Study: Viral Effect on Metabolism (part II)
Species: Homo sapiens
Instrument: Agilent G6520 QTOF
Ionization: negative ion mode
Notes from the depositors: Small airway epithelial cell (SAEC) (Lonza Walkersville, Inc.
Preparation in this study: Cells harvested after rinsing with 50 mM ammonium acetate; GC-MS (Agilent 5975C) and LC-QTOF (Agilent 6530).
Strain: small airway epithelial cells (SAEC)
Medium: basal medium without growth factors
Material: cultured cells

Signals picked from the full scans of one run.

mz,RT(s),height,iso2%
247.053,1181,2.6e3,-
192.903,1181,1.4e3,-
310.899,1181,1.0e3,-
116.997,1181,1.0e3,-
255.026,1181,1.0e3,-
285.045,1182,1.8e3,-
489.280,1182,1.2e3,-
432.265,1184,1.1e3,-
318.261,1185,1.7e3,-
391.249,1185,1.2e3,-
134.971,1186,1.5e3,-
234.923,1186,1.3e3,-
173.957,1187,3.6e3,-
241.218,1187,1.2e3,-
525.935,1187,1.1e3,-
519.932,1188,1.7e3,-
402.010,1188,1.7e3,-
365.234,1188,1.1e3,-
499.275,1189,9.9e2,-
194.939,1190,2.7e3,-
198.954,1190,1.2e3,-
463.286,1190,1.2e3,-
297.200,1190,1.1e3,-
257.926,1191,1.1e3,-
375.179,1191,1.0e3,-
473.280,1192,2.0e3,-
542.898,1193,1.4e3,-
156.948,1194,2.3e3,-
526.919,1194,1.6e3,-
564.944,1194,1.2e3,-
402.994,1195,2.9e3,-
780.027,1195,9.9e2,-
520.916,1196,2.6e3,-
744.082,1197,2.6e3,-
176.930,1197,1.3e3,-
505.459,1197,1.1e3,-
450.317,1198,1.2e3,-
371.537,1199,2.1e3,-
766.072,1199,1.1e3,-
227.202,1200,1.2e3,-
392.903,1201,2.5e3,-
461.288,1201,1.5e3,-
210.921,1202,1.7e3,-
517.976,1202,1.1e3,-
391.253,1202,1.1e3,-
247.053,1203,2.5e3,-
566.929,1203,1.5e3,-
551.942,1203,1.4e3,-
589.973,1203,1.4e3,-
1034.980,1203,1.3e3,-
623.942,1204,2.5e3,-
588.976,1204,1.9e3,-
645.924,1204,1.8e3,39
233.924,1204,1.3e3,-
581.900,1204,1.1e3,-
477.337,1204,1.1e3,-
609.956,1204,1.0e3,-
567.924,1204,9.9e2,-
158.925,1205,2.5e3,-
263.977,1205,1.5e3,-
237.091,1205,1.0e3,-
571.921,1206,1.2e3,-
98.952,1206,1.1e3,-
760.194,1206,1.1e3,-
176.977,1206,1.0e3,-
311.467,1206,1.0e3,-
546.944,1206,1.0e3,-
408.010,1207,2.1e3,-
284.266,1207,1.5e3,-
661.900,1207,1.4e3,-
625.941,1207,1.2e3,-
530.962,1207,1.1e3,-
550.944,1208,1.7e3,-
516.019,1208,1.6e3,-
535.953,1208,1.2e3,-
263.039,1208,1.2e3,-
307.078,1208,1.0e3,-
365.242,1208,1.0e3,-
571.927,1208,1.0e3,-
338.987,1209,3.6e3,-
346.055,1209,2.9e3,-
447.998,1209,2.3e3,-
247.056,1209,2.1e3,-
134.970,1209,1.1e3,-
427.024,1210,2.1e3,-
248.974,1210,2.0e3,-
547.944,1210,1.8e3,-
227.200,1210,1.2e3,-
208.934,1211,1.4e3,-
545.944,1212,1.5e3,-
365.234,1212,1.2e3,-
1030.012,1214,2.1e3,-
336.897,1215,3.2e3,-
335.904,1215,1.0e3,-
210.919,1216,1.7e3,-
461.283,1216,1.2e3,-
396.861,1217,1.1e3,-
114.933,1221,9.9e2,-
587.998,1222,2.8e3,-
582.397,1222,1.5e3,-
310.918,1222,1.5e3,-
192.913,1222,1.1e3,-
143.117,1222,1.0e3,-
233.059,1223,3.4e3,-
336.915,1223,3.4e3,-
210.931,1223,2.0e3,-
364.256,1223,1.4e3,-
234.935,1223,1.2e3,-
173.968,1224,3.6e3,-
116.968,1224,3.0e3,-
408.301,1224,3.0e3,-
208.083,1224,3.0e3,-
247.071,1224,2.3e3,-
285.115,1224,2.3e3,-
599.405,1224,1.2e3,-
257.939,1224,1.1e3,-
450.314,1227,1.4e3,-
463.285,1227,1.1e3,-
247.057,1229,2.4e3,-
435.287,1229,1.9e3,-
475.299,1229,1.0e3,-
176.978,1229,1.0e3,-
346.056,1229,1.0e3,-
276.222,1232,1.7e3,-
208.936,1232,1.5e3,-
214.910,1232,1.0e3,-
255.027,1233,1.2e3,-
435.285,1234,2.3e3,-
473.278,1234,2.1e3,-
175.162,1235,1.1e3,-
582.369,1236,1.5e3,-
365.236,1236,1.3e3,-
134.971,1236,1.1e3,-
263.038,1236,9.8e2,-
248.972,1237,2.0e3,-
489.274,1237,1.2e3,-
220.887,1237,1.1e3,-
477.330,1237,9.9e2,-
461.285,1238,1.2e3,-
338.987,1239,1.4e3,-
423.275,1240,1.4e3,-
607.382,1241,1.6e3,-
335.900,1242,1.3e3,-
583.340,1243,1.1e3,-
347.212,1243,1.0e3,-
234.923,1244,1.5e3,-
132.996,1244,1.1e3,-
599.378,1245,1.4e3,-
461.292,1245,1.1e3,-
448.273,1245,1.1e3,-
247.054,1246,2.6e3,-
204.913,1246,2.0e3,-
325.020,1246,1.0e3,-
364.236,1247,1.4e3,-
624.406,1247,1.0e3,-
138.940,1248,3.3e3,-
408.281,1248,2.8e3,-
318.261,1248,1.6e3,-
591.334,1248,1.1e3,-
122.968,1249,2.7e3,-
249.022,1249,2.2e3,-
984.998,1250,1.7e3,-
325.183,1250,1.5e3,-
281.247,1250,1.5e3,-
171.138,1250,1.5e3,-
311.167,1250,1.3e3,-
807.990,1250,1.3e3,-
463.281,1250,1.2e3,-
448.268,1250,1.1e3,-
706.993,1250,1.1e3,-
449.289,1251,2.4e3,-
186.979,1251,1.6e3,-
134.968,1251,1.3e3,-
423.279,1251,1.3e3,-
476.335,1252,2.4e3,-
249.026,1252,1.9e3,-
259.921,1253,1.0e3,-
391.248,1253,1.0e3,-
209.068,1254,1.2e3,-
297.200,1254,1.1e3,-
248.972,1255,1.6e3,-
364.238,1255,1.4e3,-
186.982,1255,1.3e3,-
352.857,1256,9.9e2,-
123.034,1257,1.0e3,-
609.350,1258,1.3e3,-
489.276,1259,1.1e3,-
338.894,1259,1.1e3,-
233.924,1260,1.8e3,-
167.025,1261,1.4e3,-
459.310,1263,1.6e3,-
463.289,1263,1.2e3,-
559.936,1264,2.6e3,-
175.163,1264,1.2e3,-
581.926,1265,1.8e3,-
442.016,1266,2.9e3,-
581.920,1266,1.5e3,-
335.902,1266,1.4e3,-
565.939,1267,1.9e3,-
310.898,1267,1.7e3,-
214.913,1267,1.1e3,-
288.907,1267,9.8e2,-
463.991,1268,1.7e3,-
297.203,1269,9.9e2,-
253.071,1270,1.0e3,-
271.024,1271,1.1e3,-
432.266,1272,1.3e3,-
220.887,1275,1.1e3,-
448.270,1275,1.0e3,-
233.926,1278,1.5e3,-
609.352,1279,1.2e3,-
210.918,1280,2.9e3,-
248.975,1281,1.5e3,-
253.069,1282,1.1e3,-
241.216,1282,1.1e3,-
807.990,1282,9.7e2,-
247.055,1285,2.7e3,-
237.089,1287,1.1e3,-
214.915,1288,1.4e3,-
235.181,1288,9.8e2,-
591.336,1289,1.2e3,-
173.078,1289,1.0e3,-
176.978,1291,1.1e3,-
253.020,1293,2.2e3,-
249.022,1294,1.9e3,-
248.971,1294,1.6e3,-
450.313,1294,1.3e3,-
463.292,1295,1.1e3,-
461.289,1295,1.0e3,-
285.045,1296,2.5e3,-
209.069,1296,1.6e3,-
391.250,1296,1.1e3,-
188.938,1297,1.2e3,-
338.893,1298,1.3e3,-
461.283,1299,1.1e3,-
288.909,1300,1.1e3,-
214.911,1301,1.2e3,-
521.979,1306,1.1e3,-
253.021,1308,2.2e3,-
167.024,1308,1.6e3,-
294.891,1308,1.1e3,-
461.290,1309,1.1e3,-
196.995,1309,1.0e3,-
132.996,1309,1.0e3,-
288.912,1310,1.2e3,-
957.965,1313,3.2e3,-
284.266,1313,3.2e3,-
253.216,1313,3.1e3,-
281.247,1313,2.9e3,-
337.235,1313,2.6e3,-
227.202,1313,2.5e3,-
241.217,1313,2.2e3,-
807.988,1313,1.6e3,-
311.167,1313,1.6e3,-
325.183,1313,1.5e3,-
691.975,1313,1.5e3,-
1174.214,1313,1.5e3,-
605.993,1313,1.1e3,-
419.256,1313,1.1e3,-
269.244,1313,1.1e3,-
199.169,1313,1.1e3,-
706.995,1313,1.1e3,-
908.052,1313,1.1e3,-
380.898,1315,1.1e3,-
489.277,1316,1.1e3,-
253.072,1318,1.1e3,-
198.955,1319,1.5e3,-
176.932,1320,1.6e3,-
270.882,1322,1.5e3,-
186.977,1324,2.1e3,-
473.279,1327,1.6e3,-
365.262,1327,1.2e3,-
293.890,1327,1.1e3,-
286.911,1330,2.4e3,-
476.334,1332,1.8e3,-
1041.041,1332,1.4e3,-
209.066,1334,1.6e3,-
166.975,1334,1.2e3,-
293.892,1335,1.2e3,-
264.952,1336,3.5e3,-
173.078,1336,1.1e3,-
198.953,1337,1.5e3,-
249.022,1338,2.1e3,-
263.037,1338,1.4e3,-
253.217,1339,1.8e3,-
241.216,1339,1.0e3,-
337.232,1340,1.5e3,-
609.350,1340,1.1e3,-
132.996,1341,1.0e3,-
198.956,1344,1.5e3,-
214.911,1344,1.2e3,-
450.310,1344,1.1e3,-
94.981,1344,1.0e3,-
1062.018,1345,1.2e3,-
347.009,1345,1.0e3,-
275.105,1345,1.0e3,-
307.075,1346,9.7e2,-
260.920,1349,1.1e3,-
271.024,1350,1.2e3,-
432.264,1350,1.1e3,-
398.861,1350,9.9e2,-
176.979,1351,1.0e3,-
173.078,1352,1.1e3,-
254.905,1353,1.2e3,-
448.270,1353,1.2e3,-
209.069,1354,1.5e3,-
380.896,1354,1.1e3,-
196.903,1354,1.1e3,-
418.243,1355,9.8e2,-
214.913,1358,1.6e3,-
260.917,1359,1.2e3,-
288.917,1360,1.4e3,-
274.881,1361,1.5e3,-
193.054,1363,2.1e3,-
435.286,1363,1.4e3,-
297.028,1363,1.1e3,-
450.314,1364,1.1e3,-
380.901,1365,1.2e3,-
337.235,1367,1.1e3,-
253.072,1368,1.1e3,-
253.068,1369,1.2e3,-
285.098,1372,2.8e3,-
414.873,1373,1.5e3,-
476.842,1373,9.9e2,-
380.901,1375,1.4e3,-
253.068,1378,1.0e3,-
116.998,1379,1.1e3,-
448.263,1379,9.8e2,-
214.916,1380,1.6e3,-
271.026,1380,1.2e3,-
272.881,1381,1.0e3,-
288.910,1382,1.4e3,-
434.967,1382,9.9e2,-
191.020,1382,9.8e2,-
254.905,1383,1.3e3,-
195.032,1385,1.0e3,-
253.071,1386,1.2e3,-
270.878,1387,1.5e3,-
196.903,1388,1.2e3,-
134.971,1390,1.7e3,-
253.067,1390,1.2e3,-
435.287,1392,1.4e3,-
263.036,1392,1.3e3,-
176.982,1392,1.0e3,-
195.030,1395,1.2e3,-
358.879,1398,2.1e3,-
214.913,1399,1.6e3,-
473.274,1399,1.1e3,-
116.997,1402,1.1e3,-
473.282,1403,1.1e3,-
168.968,1403,1.1e3,-
112.985,1403,1.0e3,-
247.057,1405,2.9e3,-
271.027,1405,1.5e3,-
121.130,1406,1.4e3,-
434.971,1406,1.2e3,-
196.905,1406,1.2e3,-
441.868,1406,1.0e3,-
216.920,1409,1.0e3,-
132.997,1410,1.1e3,-
255.026,1412,1.0e3,-
582.367,1412,9.8e2,-
188.938,1412,9.8e2,-
260.919,1413,1.3e3,-
263.039,1413,1.1e3,-
459.311,1415,1.3e3,-
578.815,1417,1.2e3,-
255.023,1417,1.1e3,-
176.976,1418,9.8e2,-
198.955,1419,1.7e3,-
192.069,1419,1.0e3,-
364.886,1420,9.8e2,-
254.904,1421,1.4e3,-
473.276,1421,1.2e3,-
297.028,1422,1.1e3,-
380.901,1423,1.4e3,-
121.129,1423,1.4e3,-
196.993,1423,1.2e3,-
176.980,1423,1.0e3,-
330.996,1425,1.2e3,-
518.847,1426,1.6e3,-
276.221,1426,1.1e3,-
249.023,1428,2.0e3,-
227.202,1428,1.1e3,-
476.334,1431,1.3e3,-
257.924,1432,2.4e3,-
176.930,1432,2.3e3,-
275.105,1432,1.1e3,-
338.896,1434,2.8e3,-
473.844,1434,1.2e3,-
356.994,1435,2.2e3,-
397.863,1436,2.3e3,-
473.281,1436,1.3e3,-
439.874,1437,1.2e3,-
271.028,1439,1.7e3,-
253.068,1441,1.3e3,-
255.025,1441,1.1e3,-
196.907,1442,1.4e3,-
500.837,1443,1.1e3,32
132.936,1444,2.8e3,-
